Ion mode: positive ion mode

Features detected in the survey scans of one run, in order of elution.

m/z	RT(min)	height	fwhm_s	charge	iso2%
513.526	15.35	3.4e1	11	-	-
442.344	15.35	3.0e1	4	-	-
580.577	15.36	8.8e1	8	-	-
379.312	15.36	6.0e1	9	-	-
461.375	15.36	5.2e1	5	-	-
630.608	15.36	4.9e1	4	-	-
633.615	15.36	4.8e1	4	-	-
426.409	15.36	4.5e1	6	-	-
158.971	15.36	4.3e1	5	-	-
409.357	15.36	4.0e1	3	-	-
533.378	15.36	3.9e1	3	-	-
644.496	15.36	3.7e1	9	-	-
338.349	15.36	3.1e1	3	-	-
751.542	15.36	3.0e1	7	-	-
371.106	15.36	9.3e1	8	-	-
519.467	15.36	7.3e1	10	-	-
142.994	15.36	6.9e1	59	-	-
567.574	15.36	4.3e1	8	-	-
114.018	15.36	4.1e1	23	-	-
790.596	15.36	3.8e1	5	-	-
584.494	15.37	1.0e2	17	-	-
443.345	15.37	6.3e1	6	-	-
575.544	15.37	5.9e1	13	-	-
477.419	15.37	5.1e1	8	-	-
476.413	15.38	7.9e1	6	-	-
622.622	15.38	7.5e1	7	-	-
447.371	15.38	5.6e1	8	-	-
656.593	15.38	5.0e1	5	-	-
453.782	15.38	4.2e1	4	-	-
349.280	15.38	4.0e1	3	-	-
499.512	15.38	3.7e1	14	-	-
448.398	15.38	3.3e1	4	-	-
556.459	15.39	9.6e1	5	-	-
100.013	15.39	8.3e1	45	-	-
540.446	15.39	7.9e1	4	-	-
516.457	15.39	7.8e1	17	-	-
423.361	15.39	7.1e1	12	-	-
545.477	15.39	6.0e1	21	-	-
541.452	15.39	5.3e1	9	-	-
517.462	15.39	5.1e1	3	-	-
